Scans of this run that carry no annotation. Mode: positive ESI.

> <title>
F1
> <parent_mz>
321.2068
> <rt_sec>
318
m/z, INTENSITY
319.1928, 0.192
299.1198, 0.136
202.1208, 0.138
191.0092, 0.128
184.0772, 0.282
166.0959, 0.234
165.0909, 1.000
157.0161, 0.146
137.0943, 0.141
109.0652, 0.136

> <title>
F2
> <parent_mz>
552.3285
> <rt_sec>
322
m/z, INTENSITY
552.3345, 0.540
534.3193, 0.097
507.4973, 0.225
484.9799, 0.114
468.1472, 0.079
347.1888, 0.100
286.1237, 0.083
228.0957, 0.079
185.0759, 0.113
184.0729, 1.000

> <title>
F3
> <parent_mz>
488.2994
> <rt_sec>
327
m/z, INTENSITY
488.2955, 1.000
433.0949, 0.063
413.2732, 0.053
326.1493, 0.048
314.1732, 0.171
291.0552, 0.085
274.2231, 0.060
229.1630, 0.058
173.0979, 0.050
154.0806, 0.059

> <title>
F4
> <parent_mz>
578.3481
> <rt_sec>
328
m/z, INTENSITY
576.3172, 0.120
575.3218, 0.137
560.3354, 0.470
558.3087, 0.176
542.3287, 0.085
517.2427, 0.094
255.0661, 0.079
185.0718, 0.086
184.0738, 1.000
124.9999, 0.144

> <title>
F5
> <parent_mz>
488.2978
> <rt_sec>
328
m/z, INTENSITY
488.2951, 1.000
465.2684, 0.146
450.4007, 0.161
435.1014, 0.180
430.2849, 0.153
420.0072, 0.176
412.8487, 0.161
366.9573, 0.172
314.1756, 0.222
229.1563, 0.146

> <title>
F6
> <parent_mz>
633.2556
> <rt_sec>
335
m/z, INTENSITY
633.2527, 0.351
597.2503, 0.131
513.1146, 0.118
430.1640, 0.107
300.1445, 0.250
299.1375, 1.000
271.1562, 0.106
212.1313, 0.113
184.0809, 0.188
111.0740, 0.145

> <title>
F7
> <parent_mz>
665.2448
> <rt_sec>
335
m/z, INTENSITY
647.2330, 0.193
529.2079, 0.331
443.1480, 0.193
333.1068, 1.000
315.1358, 0.657
315.0980, 0.673
269.0893, 0.174
233.0970, 0.171
232.0840, 0.199
188.0721, 0.278

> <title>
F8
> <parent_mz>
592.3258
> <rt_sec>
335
m/z, INTENSITY
592.3288, 1.000
575.3219, 0.145
414.2980, 0.163
412.1954, 0.093
271.2024, 0.085
258.1123, 0.077
185.0782, 0.083
184.0734, 0.943
104.1063, 0.238
86.0967, 0.178

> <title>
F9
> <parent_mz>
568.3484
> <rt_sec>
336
m/z, INTENSITY
529.2443, 0.198
412.0737, 0.202
404.7082, 0.214
374.3098, 0.321
357.2781, 0.263
356.2957, 1.000
201.1653, 0.350
199.1463, 0.325
184.0728, 0.313
166.0891, 0.202

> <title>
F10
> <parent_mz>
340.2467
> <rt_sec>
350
m/z, INTENSITY
283.1882, 0.204
227.0835, 0.258
182.9877, 0.226
179.0836, 0.237
168.0713, 0.274
161.1377, 0.183
135.1142, 0.194
96.0510, 0.177
85.0294, 1.000
81.0680, 0.194

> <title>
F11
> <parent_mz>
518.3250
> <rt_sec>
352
m/z, INTENSITY
518.3198, 0.664
515.3424, 0.283
515.2869, 0.258
501.2553, 0.213
381.0931, 0.197
292.9687, 0.229
186.0789, 0.205
184.0777, 0.627
148.1134, 0.193
104.1066, 1.000

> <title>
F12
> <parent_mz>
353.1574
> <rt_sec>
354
m/z, INTENSITY
353.1549, 1.000
351.2078, 0.200
333.2015, 0.182
330.9953, 0.205
301.1465, 0.255
229.2011, 0.177
223.1485, 0.177
204.9263, 0.173
179.9737, 0.186
79.0504, 0.182

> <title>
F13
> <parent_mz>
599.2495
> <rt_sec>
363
m/z, INTENSITY
599.2432, 0.749
464.1845, 0.194
300.1485, 0.549
299.1417, 1.000
285.1205, 0.248
257.1257, 0.188
225.1039, 0.210
184.0746, 0.514
165.0901, 0.204
104.1080, 0.323

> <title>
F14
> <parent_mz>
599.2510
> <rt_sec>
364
m/z, INTENSITY
599.2459, 0.188
301.1220, 0.229
300.1466, 0.261
299.1386, 1.000
285.1223, 0.427
240.1242, 0.182
198.0890, 0.194
184.0730, 0.312
129.1009, 0.322
84.0835, 0.185

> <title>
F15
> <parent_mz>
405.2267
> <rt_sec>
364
m/z, INTENSITY
405.2251, 1.000
386.1652, 0.109
344.1885, 0.063
337.2228, 0.067
336.9910, 0.061
237.1170, 0.065
217.0815, 0.084
191.0922, 0.077
175.0730, 0.107
132.8866, 0.067

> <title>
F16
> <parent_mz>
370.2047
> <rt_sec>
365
m/z, INTENSITY
370.2053, 1.000
311.1191, 0.172
310.1782, 0.198
221.1386, 0.236
195.0933, 0.176
173.1257, 0.176
152.0742, 0.157
138.0337, 0.150
132.0071, 0.341
111.1213, 0.161

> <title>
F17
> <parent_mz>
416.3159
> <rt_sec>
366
m/z, INTENSITY
416.3132, 1.000
414.2350, 0.287
342.2966, 0.132
341.2800, 0.166
306.2024, 0.121
300.2324, 0.124
208.1022, 0.121
203.1715, 0.121
111.1165, 0.174
76.0402, 0.189

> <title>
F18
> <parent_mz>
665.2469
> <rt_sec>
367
m/z, INTENSITY
530.2206, 0.460
529.2121, 0.586
511.2062, 0.554
333.1080, 0.817
315.1318, 0.849
315.0964, 1.000
269.0958, 0.453
233.0894, 0.607
189.1010, 0.435
188.0724, 0.516

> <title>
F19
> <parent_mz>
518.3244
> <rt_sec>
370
m/z, INTENSITY
518.3304, 0.896
502.2828, 0.184
477.2638, 0.208
413.7454, 0.222
389.8186, 0.269
316.9727, 0.184
238.0850, 0.198
184.0726, 1.000
169.0992, 0.212
163.0181, 0.198

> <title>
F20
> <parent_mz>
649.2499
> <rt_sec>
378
m/z, INTENSITY
649.2479, 0.322
429.1617, 0.059
428.1620, 0.061
326.1276, 0.100
300.1387, 0.166
299.1409, 1.000
284.1120, 0.046
255.1152, 0.047
254.1131, 0.045
225.0980, 0.049

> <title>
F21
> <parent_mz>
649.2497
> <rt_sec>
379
m/z, INTENSITY
649.2544, 0.364
428.1562, 0.100
326.1304, 0.044
300.1443, 0.268
299.1393, 1.000
271.1416, 0.075
255.1115, 0.091
211.0856, 0.058
206.0817, 0.047
187.0830, 0.062

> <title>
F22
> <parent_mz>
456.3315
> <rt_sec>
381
m/z, INTENSITY
456.3279, 1.000
427.6587, 0.149
304.2218, 0.129
251.7255, 0.152
231.1379, 0.159
223.1740, 0.122
192.1460, 0.129
175.0781, 0.176
149.1359, 0.132
121.1006, 0.225

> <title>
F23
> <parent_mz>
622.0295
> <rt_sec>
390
m/z, INTENSITY
622.0296, 1.000
558.0046, 0.035
540.0046, 0.122
477.9916, 0.042
475.9944, 0.037
415.9634, 0.044
413.9741, 0.037
287.1995, 0.050
227.9261, 0.036
191.1085, 0.044

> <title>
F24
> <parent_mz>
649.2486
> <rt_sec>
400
m/z, INTENSITY
649.2541, 0.126
647.2779, 0.189
445.1754, 0.126
315.0995, 0.150
300.1484, 0.126
299.1403, 1.000
264.9643, 0.139
255.1107, 0.129
143.9834, 0.142
104.1057, 0.163

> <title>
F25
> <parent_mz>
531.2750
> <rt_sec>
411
m/z, INTENSITY
531.2816, 0.086
415.2144, 0.067
263.1276, 0.121
243.1057, 0.026
133.0637, 0.140
120.0882, 0.093
119.0855, 1.000
118.0845, 0.059
114.0678, 0.043
107.0915, 0.030

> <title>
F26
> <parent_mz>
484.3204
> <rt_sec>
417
m/z, INTENSITY
484.3194, 0.423
441.3325, 0.102
440.3300, 1.000
440.2910, 0.169
382.2630, 0.109
381.2638, 0.102
350.9744, 0.099
335.2504, 0.228
186.1069, 0.203
127.0331, 0.089

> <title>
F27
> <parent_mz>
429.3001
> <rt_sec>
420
m/z, INTENSITY
429.2968, 1.000
386.9266, 0.168
326.0528, 0.185
267.1636, 0.195
173.1255, 0.165
149.1335, 0.205
147.1177, 0.185
123.1170, 0.249
119.0836, 0.310
105.0681, 0.209

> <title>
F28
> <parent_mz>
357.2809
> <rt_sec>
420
m/z, INTENSITY
357.2787, 1.000
351.8669, 0.150
275.1954, 0.178
250.8894, 0.147
145.1003, 0.224
135.1113, 0.125
119.0908, 0.235
107.0873, 0.300
101.0598, 0.201
83.0863, 0.181

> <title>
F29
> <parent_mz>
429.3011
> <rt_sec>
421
m/z, INTENSITY
429.3057, 1.000
427.2024, 0.184
269.2239, 0.134
243.2233, 0.155
229.1911, 0.120
203.1803, 0.248
184.0764, 0.300
137.1311, 0.120
109.1009, 0.125
86.0977, 0.254

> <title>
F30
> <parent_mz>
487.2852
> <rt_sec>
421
m/z, INTENSITY
487.2817, 0.774
450.2917, 0.080
432.2243, 0.284
431.2174, 0.770
285.2466, 0.183
184.0714, 0.159
180.9611, 0.093
146.9777, 0.170
104.1076, 1.000
86.0952, 0.117

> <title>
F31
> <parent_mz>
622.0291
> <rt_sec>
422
m/z, INTENSITY
622.0322, 1.000
558.0209, 0.039
540.0040, 0.168
477.9884, 0.047
413.9744, 0.044
393.9674, 0.041
285.9479, 0.041
269.9346, 0.047
247.9305, 0.045
245.9358, 0.047

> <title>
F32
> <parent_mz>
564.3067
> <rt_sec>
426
m/z, INTENSITY
564.3121, 1.000
546.3553, 0.206
506.2336, 0.219
505.2407, 0.467
379.8785, 0.171
337.1134, 0.317
184.0745, 0.331
165.0573, 0.167
146.9783, 0.258
86.0948, 0.261

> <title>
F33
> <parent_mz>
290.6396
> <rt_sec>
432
m/z, INTENSITY
240.0975, 0.223
198.9673, 0.695
184.0744, 0.500
162.9483, 0.307
149.0119, 0.275
130.9991, 0.305
112.9910, 0.351
104.1062, 1.000
95.0842, 0.229
86.0959, 0.374

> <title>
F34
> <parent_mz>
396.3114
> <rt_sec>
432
m/z, INTENSITY
396.3154, 1.000
394.7456, 0.062
359.1461, 0.049
354.9936, 0.041
278.2816, 0.039
215.1067, 0.041
129.0673, 0.041
119.0903, 0.055
85.0281, 0.212
81.0712, 0.054

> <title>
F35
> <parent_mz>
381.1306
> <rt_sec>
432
m/z, INTENSITY
381.1329, 1.000
373.7174, 0.076
371.2274, 0.084
288.0645, 0.078
284.2894, 0.089
265.2733, 0.071
264.2689, 0.155
203.1105, 0.086
189.0918, 0.083
184.0749, 0.071

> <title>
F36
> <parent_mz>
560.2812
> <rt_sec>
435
m/z, INTENSITY
560.2823, 1.000
505.2357, 0.189
485.2494, 0.721
332.2616, 0.475
223.0221, 0.251
184.0707, 0.299
180.0019, 0.179
178.0015, 0.662
131.9948, 0.211
104.1090, 0.174

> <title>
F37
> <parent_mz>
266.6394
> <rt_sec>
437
m/z, INTENSITY
184.0745, 1.000
180.9568, 0.393
167.0253, 0.268
166.0644, 0.320
136.9316, 0.221
125.0002, 0.312
118.9197, 0.357
112.9911, 0.482
104.1056, 0.729
86.0969, 0.242

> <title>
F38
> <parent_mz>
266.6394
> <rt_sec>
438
m/z, INTENSITY
216.9853, 0.315
184.0718, 1.000
162.9471, 0.522
154.9422, 0.385
136.9297, 0.470
131.0012, 0.248
118.9222, 0.544
112.9929, 0.678
104.1051, 0.378
86.0950, 0.578

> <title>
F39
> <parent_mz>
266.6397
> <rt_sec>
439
m/z, INTENSITY
228.9811, 0.234
184.0762, 1.000
167.0442, 0.511
158.0420, 0.255
143.9733, 0.215
131.0026, 0.482
130.0267, 0.219
112.9934, 0.431
104.1053, 0.394
97.1059, 0.241

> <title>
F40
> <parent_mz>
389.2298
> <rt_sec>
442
m/z, INTENSITY
389.2313, 1.000
387.3324, 0.042
387.2130, 0.089
387.1846, 0.038
355.2697, 0.039
310.9277, 0.038
223.0904, 0.050
201.1605, 0.040
191.0713, 0.039
184.0732, 0.054

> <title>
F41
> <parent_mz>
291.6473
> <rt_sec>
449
m/z, INTENSITY
249.1881, 0.364
240.0997, 0.984
233.1506, 0.188
184.0747, 1.000
180.9570, 0.224
166.0654, 0.178
162.9444, 0.155
124.9993, 0.516
104.1083, 0.171
86.0954, 0.393

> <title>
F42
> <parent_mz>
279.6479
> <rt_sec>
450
m/z, INTENSITY
241.1055, 0.187
240.1027, 0.607
228.9804, 0.196
192.9535, 0.238
184.0727, 1.000
136.9307, 0.435
133.0625, 0.304
109.0997, 0.360
86.0942, 0.374
81.0715, 0.374

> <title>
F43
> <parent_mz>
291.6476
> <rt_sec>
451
m/z, INTENSITY
249.1844, 0.738
240.0983, 1.000
233.1540, 0.198
184.0756, 0.861
162.9451, 0.179
158.0395, 0.219
125.0011, 0.250
118.9204, 0.179
104.1073, 0.475
86.0974, 0.182

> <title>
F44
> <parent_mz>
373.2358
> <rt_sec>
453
m/z, INTENSITY
373.2383, 1.000
371.2207, 0.164
333.2102, 0.050
276.9795, 0.052
275.1260, 0.050
177.1637, 0.048
168.1151, 0.055
145.1043, 0.061
125.0945, 0.072
106.1158, 0.047

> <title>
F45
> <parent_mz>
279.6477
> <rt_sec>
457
m/z, INTENSITY
240.1008, 0.285
228.9774, 0.185
198.9686, 0.177
184.0734, 1.000
180.9583, 0.263
136.9308, 0.291
124.9979, 0.211
118.9206, 0.325
112.9900, 0.458
104.1059, 0.687

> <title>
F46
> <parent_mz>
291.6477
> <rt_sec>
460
m/z, INTENSITY
283.1279, 0.397
240.0262, 0.232
224.9866, 0.268
216.9744, 0.268
210.9662, 0.299
184.0752, 1.000
145.1055, 0.232
139.0325, 0.245
136.9305, 0.254
104.1022, 0.245

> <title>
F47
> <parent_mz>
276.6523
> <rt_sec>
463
m/z, INTENSITY
256.0032, 0.233
240.0995, 1.000
222.9464, 0.238
210.9609, 0.228
184.0740, 0.560
180.9501, 0.312
154.9397, 0.267
149.0121, 0.366
124.9983, 0.257
107.0883, 0.366

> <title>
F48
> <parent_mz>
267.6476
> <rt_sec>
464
m/z, INTENSITY
247.0931, 0.080
240.0976, 0.397
215.1806, 0.090
198.9696, 0.089
184.0724, 1.000
166.0592, 0.104
162.9485, 0.184
136.9282, 0.076
125.0007, 0.253
86.0976, 0.157

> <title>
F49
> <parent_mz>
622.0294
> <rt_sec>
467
m/z, INTENSITY
622.0305, 1.000
558.0249, 0.056
540.0038, 0.153
477.9853, 0.043
455.9903, 0.044
393.9750, 0.038
289.9413, 0.043
229.9251, 0.047
228.9085, 0.033
212.9160, 0.035

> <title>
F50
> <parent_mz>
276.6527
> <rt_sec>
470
m/z, INTENSITY
256.0063, 0.337
254.9906, 0.308
192.9571, 0.302
184.0744, 0.704
167.0433, 0.763
131.0027, 0.687
121.0983, 0.456
112.9894, 1.000
104.1079, 0.308
81.0710, 0.414

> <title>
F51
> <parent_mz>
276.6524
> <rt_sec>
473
m/z, INTENSITY
256.0152, 0.273
237.1462, 0.278
209.1273, 0.295
184.0731, 1.000
166.0657, 0.267
138.1628, 0.278
135.9268, 0.267
112.9923, 0.256
104.1058, 0.631
81.0680, 0.358

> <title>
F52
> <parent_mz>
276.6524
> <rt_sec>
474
m/z, INTENSITY
237.1440, 0.357
228.9862, 0.497
198.9675, 0.581
184.0744, 1.000
180.9577, 0.371
167.0464, 0.336
149.1380, 0.399
131.0027, 0.518
104.1023, 0.497
95.0868, 0.665

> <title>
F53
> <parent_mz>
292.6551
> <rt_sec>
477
m/z, INTENSITY
277.2217, 0.457
275.9871, 0.322
258.0058, 0.386
249.1673, 0.364
248.0779, 0.407
216.9802, 0.393
184.0733, 1.000
178.0277, 0.307
118.9223, 0.500
104.1091, 0.371

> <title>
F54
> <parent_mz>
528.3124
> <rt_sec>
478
m/z, INTENSITY
528.3184, 1.000
525.3700, 0.423
511.3010, 0.229
510.2907, 0.222
388.2974, 0.276
387.2913, 0.573
186.0800, 0.705
185.0748, 0.404
184.0736, 0.981
104.1068, 0.300

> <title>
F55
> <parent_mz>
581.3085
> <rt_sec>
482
m/z, INTENSITY
578.8120, 0.230
522.3659, 0.310
475.1991, 0.264
419.2534, 0.372
340.2904, 0.326
339.2903, 0.799
247.2469, 0.218
184.0764, 0.536
155.0111, 1.000
104.1042, 0.209

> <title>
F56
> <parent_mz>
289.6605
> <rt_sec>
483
m/z, INTENSITY
277.7549, 0.226
277.1810, 0.226
277.1457, 0.180
256.0219, 0.526
240.0957, 1.000
228.9770, 0.304
218.0634, 0.173
184.0735, 0.470
112.9899, 0.199
104.1078, 0.605

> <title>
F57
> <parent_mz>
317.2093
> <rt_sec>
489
m/z, INTENSITY
317.2084, 1.000
308.6682, 0.059
293.1732, 0.068
267.2121, 0.063
185.1431, 0.066
184.0724, 0.083
167.0417, 0.077
151.1098, 0.080
107.0887, 0.059
93.0707, 0.146

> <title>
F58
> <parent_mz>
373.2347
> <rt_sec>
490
m/z, INTENSITY
373.2382, 1.000
371.2201, 0.316
295.2186, 0.050
274.6931, 0.042
195.0452, 0.055
175.1088, 0.040
173.9940, 0.042
131.0095, 0.063
129.0682, 0.050
77.0021, 0.051

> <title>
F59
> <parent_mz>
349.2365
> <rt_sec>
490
m/z, INTENSITY
349.2382, 1.000
333.8148, 0.151
333.2386, 0.158
300.2177, 0.105
283.2028, 0.139
265.1973, 0.120
189.0938, 0.112
155.0630, 0.103
147.0759, 0.108
105.0319, 0.100

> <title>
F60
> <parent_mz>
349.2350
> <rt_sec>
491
m/z, INTENSITY
349.2382, 1.000
331.2249, 0.101
315.2295, 0.111
245.1035, 0.089
199.1082, 0.086
189.1243, 0.095
108.8904, 0.111
101.0586, 0.259
91.0555, 0.147
86.0614, 0.086

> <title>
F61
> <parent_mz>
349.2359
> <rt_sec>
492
m/z, INTENSITY
349.2377, 1.000
347.2233, 0.065
185.1177, 0.078
184.0772, 0.065
173.1024, 0.095
161.1424, 0.076
141.0700, 0.066
129.0567, 0.308
102.0624, 0.064
79.0555, 0.078

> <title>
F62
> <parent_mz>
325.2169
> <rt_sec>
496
m/z, INTENSITY
307.2008, 0.700
279.1777, 0.715
240.0992, 0.800
185.1293, 1.000
184.0703, 0.986
171.1238, 0.858
159.1192, 0.943
155.0844, 0.700
93.0672, 0.815
79.0538, 0.686

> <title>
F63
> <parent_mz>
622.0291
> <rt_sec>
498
m/z, INTENSITY
622.0277, 1.000
558.0286, 0.058
540.0027, 0.140
477.9948, 0.043
415.9635, 0.041
365.3128, 0.040
331.9536, 0.056
245.9417, 0.078
210.9217, 0.097
184.0729, 0.098

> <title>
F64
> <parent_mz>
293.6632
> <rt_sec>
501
m/z, INTENSITY
216.9914, 0.333
210.9654, 0.823
195.1634, 0.305
184.0723, 1.000
181.1242, 0.319
180.9536, 0.340
162.9472, 0.553
125.0004, 0.780
112.9913, 0.787
104.1082, 0.426

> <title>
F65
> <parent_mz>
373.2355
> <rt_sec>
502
m/z, INTENSITY
373.2383, 1.000
371.2161, 0.278
348.1099, 0.087
331.6975, 0.060
304.8923, 0.056
215.1823, 0.094
213.1702, 0.074
143.0868, 0.101
131.0722, 0.056
104.1109, 0.060

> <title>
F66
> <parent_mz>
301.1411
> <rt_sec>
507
m/z, INTENSITY
301.1419, 1.000
205.1261, 0.123
194.1081, 0.108
169.9800, 0.101
160.8713, 0.098
135.1204, 0.098
133.0993, 0.131
131.0862, 0.126
109.1045, 0.101
87.0424, 0.128

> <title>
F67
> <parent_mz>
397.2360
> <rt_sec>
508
m/z, INTENSITY
397.2331, 1.000
395.2179, 0.157
340.1871, 0.090
319.1977, 0.101
319.0138, 0.114
275.1525, 0.114
273.1378, 0.086
251.0973, 0.105
175.1259, 0.112
144.1049, 0.084

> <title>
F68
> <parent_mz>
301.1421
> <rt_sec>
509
m/z, INTENSITY
301.1391, 1.000
238.1417, 0.149
232.0572, 0.132
165.0558, 0.139
162.9452, 0.152
149.0944, 0.221
119.0886, 0.218
107.0828, 0.132
105.0703, 0.132
93.0704, 0.142

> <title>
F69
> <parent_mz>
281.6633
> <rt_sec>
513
m/z, INTENSITY
241.0981, 0.110
240.1008, 1.000
184.0725, 0.633
162.9432, 0.112
136.9333, 0.204
124.9999, 0.567
118.9204, 0.133
112.9910, 0.178
104.1076, 0.169
86.0957, 0.255

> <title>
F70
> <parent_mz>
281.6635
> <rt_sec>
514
m/z, INTENSITY
240.1010, 0.744
210.9703, 0.127
184.0751, 1.000
181.0244, 0.112
162.9458, 0.157
139.0301, 0.111
136.9327, 0.092
125.0056, 0.093
118.9183, 0.139
86.0961, 0.380

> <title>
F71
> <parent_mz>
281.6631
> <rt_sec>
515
m/z, INTENSITY
240.0990, 0.925
198.9706, 0.180
185.0774, 0.162
184.0733, 1.000
181.0242, 0.160
162.9449, 0.322
136.9312, 0.237
125.0013, 0.327
118.9224, 0.157
104.1097, 0.253

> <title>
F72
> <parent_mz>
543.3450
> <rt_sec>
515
m/z, INTENSITY
543.3442, 0.703
488.2854, 0.123
487.2807, 0.595
342.3111, 0.089
341.3044, 0.601
184.0719, 0.199
146.9819, 1.000
104.1061, 0.110
95.0882, 0.073
86.0957, 0.122

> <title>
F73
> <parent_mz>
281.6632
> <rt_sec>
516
m/z, INTENSITY
265.2532, 0.163
240.0994, 1.000
210.0950, 0.192
184.0748, 0.688
171.0909, 0.195
112.9865, 0.179
104.1099, 0.202
95.0846, 0.234
86.0955, 0.339
83.0841, 0.264

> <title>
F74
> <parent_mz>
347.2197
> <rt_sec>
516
m/z, INTENSITY
347.2218, 1.000
330.2973, 0.127
301.2537, 0.145
284.1379, 0.117
281.8434, 0.145
269.1906, 0.117
268.9197, 0.099
217.1621, 0.188
134.1100, 0.119
126.0410, 0.107

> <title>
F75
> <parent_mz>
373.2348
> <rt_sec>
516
m/z, INTENSITY
373.2325, 1.000
351.2647, 0.198
308.0060, 0.159
249.0624, 0.155
193.0798, 0.242
189.1894, 0.167
175.0317, 0.214
147.0795, 0.155
141.1009, 0.155
101.0418, 0.155

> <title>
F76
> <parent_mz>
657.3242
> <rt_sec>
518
m/z, INTENSITY
657.3326, 0.991
584.2597, 0.200
446.2234, 0.203
445.2245, 0.163
406.1610, 0.160
329.1743, 0.292
316.1646, 0.154
184.0727, 1.000
124.9987, 0.231
107.1194, 0.151

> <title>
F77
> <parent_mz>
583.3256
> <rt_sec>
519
m/z, INTENSITY
581.4047, 0.307
580.3990, 0.580
565.3135, 0.130
526.2822, 0.162
465.2327, 0.173
418.8434, 0.109
341.3091, 0.286
184.0724, 1.000
155.0084, 0.346
124.9991, 0.149

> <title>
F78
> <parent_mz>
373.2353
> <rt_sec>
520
m/z, INTENSITY
373.2379, 1.000
371.2292, 0.166
332.3001, 0.133
331.3053, 0.258
311.1874, 0.106
302.8979, 0.131
294.2052, 0.102
169.1315, 0.094
135.0800, 0.087
93.0678, 0.112

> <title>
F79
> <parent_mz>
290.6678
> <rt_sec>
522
m/z, INTENSITY
266.1679, 0.386
241.9915, 0.455
225.1201, 0.394
184.0715, 0.901
180.9574, 0.735
162.9465, 0.894
130.9999, 0.341
112.9894, 1.000
104.1089, 0.735
86.0970, 0.599

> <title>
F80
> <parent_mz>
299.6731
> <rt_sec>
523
m/z, INTENSITY
299.6735, 1.000
291.1707, 0.317
281.2064, 0.272
184.0789, 0.460
180.9586, 0.303
131.0041, 0.357
124.9993, 0.397
112.9916, 0.428
104.1065, 0.786
86.0977, 0.312

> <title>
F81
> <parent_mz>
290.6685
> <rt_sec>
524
m/z, INTENSITY
282.1686, 0.485
274.0206, 0.594
259.2043, 0.673
256.0133, 1.000
184.0792, 0.475
159.1207, 0.802
149.1274, 0.604
107.0861, 0.822
95.0865, 0.515
86.0948, 0.555

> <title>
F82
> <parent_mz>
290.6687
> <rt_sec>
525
m/z, INTENSITY
289.1370, 0.726
240.1016, 1.000
231.9333, 0.699
228.9769, 0.575
184.0705, 0.835
180.9582, 0.630
177.1621, 0.658
149.1307, 0.726
127.0302, 0.740
112.9943, 0.740

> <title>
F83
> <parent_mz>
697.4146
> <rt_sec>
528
m/z, INTENSITY
697.4163, 1.000
694.4745, 0.089
419.1890, 0.040
397.2330, 0.048
375.2442, 0.059
373.2386, 0.072
290.1044, 0.034
243.0862, 0.037
199.0561, 0.055
184.0729, 0.211

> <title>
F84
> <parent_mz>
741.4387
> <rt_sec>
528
m/z, INTENSITY
741.4448, 0.590
738.4995, 0.081
737.5013, 0.076
546.3463, 0.040
487.2766, 0.044
478.3303, 0.044
468.2223, 0.041
185.0779, 0.100
184.0722, 1.000
124.9981, 0.096

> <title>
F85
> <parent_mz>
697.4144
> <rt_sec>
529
m/z, INTENSITY
697.4129, 1.000
694.4646, 0.100
375.2525, 0.079
347.2203, 0.058
271.1243, 0.040
199.0569, 0.037
185.0790, 0.048
184.0747, 0.206
165.0948, 0.037
124.9983, 0.053

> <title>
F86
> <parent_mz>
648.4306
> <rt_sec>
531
m/z, INTENSITY
648.4307, 0.274
646.4046, 0.429
347.2143, 0.034
277.2141, 0.049
233.1880, 0.030
185.0728, 0.030
184.0732, 1.000
165.0891, 0.033
124.9981, 0.103
86.0958, 0.050

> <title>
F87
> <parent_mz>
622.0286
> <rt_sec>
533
m/z, INTENSITY
622.0286, 1.000
558.0174, 0.040
540.0060, 0.084
475.9995, 0.051
393.9771, 0.033
290.9282, 0.033
287.9496, 0.056
229.9219, 0.049
228.9217, 0.032
184.0717, 0.139

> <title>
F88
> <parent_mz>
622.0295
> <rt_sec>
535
m/z, INTENSITY
622.0291, 1.000
558.0148, 0.065
540.0110, 0.092
475.9999, 0.036
355.2201, 0.027
309.9530, 0.028
287.9470, 0.031
254.9256, 0.032
227.9279, 0.027
184.0728, 0.182

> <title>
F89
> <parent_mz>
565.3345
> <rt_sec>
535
m/z, INTENSITY
565.3348, 1.000
563.3480, 0.055
562.3651, 0.032
551.4257, 0.033
527.3438, 0.030
380.2462, 0.029
378.9379, 0.030
201.1163, 0.034
184.0718, 0.113
128.1052, 0.031

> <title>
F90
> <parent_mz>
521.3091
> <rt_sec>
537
m/z, INTENSITY
521.3079, 0.657
519.3154, 0.021
506.3630, 0.023
341.3051, 0.042
223.1731, 0.026
185.0789, 0.035
184.0739, 1.000
124.9995, 0.098
104.1063, 0.280
86.0966, 0.058

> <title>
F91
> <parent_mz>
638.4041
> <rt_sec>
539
m/z, INTENSITY
638.4077, 0.151
636.4226, 0.368
507.3650, 0.014
355.1684, 0.015
316.9601, 0.019
185.0786, 0.036
184.0735, 1.000
124.9990, 0.038
123.0400, 0.018
104.1052, 0.016

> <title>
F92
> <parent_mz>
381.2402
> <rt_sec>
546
m/z, INTENSITY
381.2415, 1.000
357.1842, 0.092
335.1273, 0.096
316.9509, 0.092
257.2460, 0.085
252.9458, 0.100
185.7838, 0.126
182.1457, 0.098
141.1266, 0.102
135.1172, 0.085

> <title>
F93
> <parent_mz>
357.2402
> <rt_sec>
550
m/z, INTENSITY
357.2388, 1.000
355.2898, 0.143
345.2359, 0.083
319.2506, 0.099
205.1555, 0.097
184.0786, 0.155
141.0880, 0.091
121.0629, 0.085
95.0885, 0.119
85.0987, 0.083

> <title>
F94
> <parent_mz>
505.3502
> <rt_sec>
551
m/z, INTENSITY
505.3521, 1.000
503.3281, 0.224
489.3572, 0.109
454.0078, 0.069
339.2477, 0.153
284.1889, 0.195
283.1876, 0.270
240.0966, 0.105
184.0753, 0.283
135.0801, 0.092

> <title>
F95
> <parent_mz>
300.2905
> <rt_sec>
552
m/z, INTENSITY
300.2921, 1.000
284.2791, 0.096
283.2639, 0.305
282.2868, 0.120
246.2072, 0.086
192.0336, 0.080
135.1113, 0.078
109.0977, 0.124
85.1005, 0.161
81.0713, 0.161

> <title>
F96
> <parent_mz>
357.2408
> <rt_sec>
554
m/z, INTENSITY
357.2408, 1.000
355.2793, 0.068
354.8044, 0.030
326.2423, 0.036
315.2860, 0.031
264.2680, 0.036
173.1370, 0.037
133.0999, 0.042
120.0847, 0.030
81.0688, 0.026

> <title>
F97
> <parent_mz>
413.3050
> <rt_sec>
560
m/z, INTENSITY
413.3067, 1.000
395.2852, 0.073
277.2184, 0.121
184.0732, 0.180
175.1132, 0.063
161.1391, 0.065
147.0772, 0.054
130.0529, 0.050
129.0652, 0.062
97.0643, 0.050

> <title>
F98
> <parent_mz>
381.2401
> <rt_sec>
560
m/z, INTENSITY
381.2409, 1.000
379.2883, 0.022
343.2687, 0.015
243.1897, 0.010
236.1689, 0.009
232.1344, 0.009
185.1342, 0.012
184.0714, 0.019
161.0947, 0.017
117.0711, 0.010

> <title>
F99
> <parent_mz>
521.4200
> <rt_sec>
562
m/z, INTENSITY
521.4210, 1.000
503.4099, 0.096
467.3908, 0.066
347.2920, 0.170
279.2316, 0.136
207.1742, 0.121
184.0735, 0.531
125.0009, 0.078
104.1080, 0.164
81.0684, 0.071

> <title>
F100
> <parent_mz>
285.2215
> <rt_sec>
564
m/z, INTENSITY
285.2194, 1.000
267.2152, 0.193
215.1809, 0.124
183.1183, 0.168
173.0950, 0.263
168.0966, 0.168
154.0790, 0.158
145.1013, 0.237
129.0709, 0.191
123.1177, 0.151

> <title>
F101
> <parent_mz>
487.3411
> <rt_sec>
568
m/z, INTENSITY
487.3389, 1.000
485.3239, 0.253
467.3675, 0.132
453.3369, 0.118
431.3554, 0.098
319.2670, 0.079
184.0716, 0.164
179.1798, 0.076
149.1376, 0.096
125.0007, 0.111

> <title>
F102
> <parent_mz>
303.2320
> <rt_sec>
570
m/z, INTENSITY
303.2352, 1.000
301.2129, 0.334
233.1557, 0.223
201.1708, 0.245
173.1337, 0.196
149.1311, 0.188
135.1138, 0.554
133.0996, 0.359
93.0709, 0.255
91.0499, 0.182

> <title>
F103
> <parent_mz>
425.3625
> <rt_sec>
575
m/z, INTENSITY
407.3554, 0.234
391.3182, 0.294
390.3441, 0.264
389.3442, 1.000
389.3073, 0.229
363.3195, 0.261
184.0739, 0.294
120.0793, 0.229
107.0853, 0.208
99.0790, 0.267

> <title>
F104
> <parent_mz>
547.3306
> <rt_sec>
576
m/z, INTENSITY
509.2773, 0.103
488.3018, 0.229
487.2984, 0.727
432.2391, 0.089
431.2357, 0.316
376.1761, 0.213
375.1721, 1.000
319.1099, 0.433
263.0472, 0.423
184.0743, 0.066

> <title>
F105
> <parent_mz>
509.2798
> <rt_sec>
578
m/z, INTENSITY
509.2811, 1.000
507.3691, 0.353
489.3572, 0.039
475.3700, 0.054
474.3647, 0.044
427.3519, 0.040
368.3598, 0.038
339.2567, 0.101
227.1214, 0.049
184.0746, 0.108

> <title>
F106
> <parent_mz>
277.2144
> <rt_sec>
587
m/z, INTENSITY
277.2160, 1.000
250.0385, 0.119
181.0515, 0.145
165.0874, 0.112
141.0690, 0.108
124.0878, 0.104
115.1025, 0.119
109.0630, 0.104
93.0679, 0.301
81.0690, 0.126

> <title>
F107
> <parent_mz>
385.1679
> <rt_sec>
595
m/z, INTENSITY
383.2549, 1.000
237.0374, 0.483
229.0473, 0.445
209.0144, 0.470
189.0059, 0.767
179.0160, 0.500
170.9969, 0.504
168.9782, 0.453
154.9987, 0.424
140.9862, 0.432

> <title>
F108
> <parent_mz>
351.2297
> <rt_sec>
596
m/z, INTENSITY
351.2304, 1.000
335.2656, 0.156
330.3911, 0.170
307.1234, 0.148
184.0730, 0.263
176.9469, 0.152
167.0108, 0.152
153.0180, 0.156
139.0734, 0.159
77.0036, 0.144

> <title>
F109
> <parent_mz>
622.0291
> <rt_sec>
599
m/z, INTENSITY
622.0298, 1.000
540.0039, 0.080
477.9823, 0.037
455.9886, 0.033
331.9574, 0.040
329.9582, 0.029
248.9211, 0.027
247.9330, 0.031
227.9253, 0.031
184.0737, 0.218

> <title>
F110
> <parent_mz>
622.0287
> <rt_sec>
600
m/z, INTENSITY
622.0281, 1.000
558.0046, 0.043
539.9974, 0.049
477.9879, 0.054
455.9886, 0.052
393.9682, 0.058
290.9218, 0.046
269.9387, 0.052
267.9388, 0.046
184.0715, 0.178

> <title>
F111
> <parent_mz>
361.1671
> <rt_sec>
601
m/z, INTENSITY
361.1641, 1.000
359.2514, 0.346
230.0414, 0.420
229.0375, 0.487
223.0212, 0.361
189.0035, 0.732
170.9957, 0.342
157.0171, 0.405
140.9841, 0.427
136.9917, 0.312

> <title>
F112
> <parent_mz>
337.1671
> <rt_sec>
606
m/z, INTENSITY
337.1677, 1.000
335.1557, 0.120
239.0571, 0.094
225.0437, 0.252
203.0187, 0.162
189.0058, 0.226
185.0101, 0.139
176.9832, 0.094
174.9892, 0.124
170.9947, 0.144

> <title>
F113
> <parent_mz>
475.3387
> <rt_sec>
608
m/z, INTENSITY
475.3380, 1.000
473.3571, 0.106
473.3253, 0.128
419.2340, 0.235
364.1789, 0.126
363.1724, 0.469
307.1106, 0.280
252.0513, 0.091
251.0449, 0.422
184.0797, 0.072

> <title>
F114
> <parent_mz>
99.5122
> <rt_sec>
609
m/z, INTENSITY
98.0031, 0.236
97.9515, 0.192
97.0094, 1.000
89.0007, 0.187
88.0035, 0.828
87.0044, 0.158
86.9396, 0.133
79.9972, 0.192
79.0013, 0.458
77.9295, 0.202

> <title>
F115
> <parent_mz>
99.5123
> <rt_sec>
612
m/z, INTENSITY
98.0061, 0.390
97.0095, 1.000
94.0269, 0.083
89.0035, 0.193
88.0043, 0.476
87.0055, 0.134
78.9996, 0.088
76.9301, 0.059

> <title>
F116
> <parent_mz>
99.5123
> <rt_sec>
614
m/z, INTENSITY
98.0093, 0.252
97.9514, 0.054
97.0098, 1.000
91.0075, 0.107
88.0036, 0.386
78.9977, 0.114

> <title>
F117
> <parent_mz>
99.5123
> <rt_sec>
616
m/z, INTENSITY
98.0070, 0.236
97.0096, 1.000
91.9888, 0.064
89.0018, 0.135
88.0060, 0.204
78.9980, 0.069

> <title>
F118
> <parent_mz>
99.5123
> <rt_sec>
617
m/z, INTENSITY
98.0040, 0.128
97.0103, 1.000
96.0064, 0.062
94.0249, 0.089
93.0044, 0.076
89.0047, 0.174
88.0240, 0.078
88.0034, 0.557
84.8962, 0.066
79.9984, 0.080

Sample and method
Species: Homo sapiens
MS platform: maXis 4G
Preparation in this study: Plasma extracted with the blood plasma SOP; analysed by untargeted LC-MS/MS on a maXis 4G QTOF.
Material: blood plasma
Clinical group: healthy
Project: Nobel twin study blood plasma
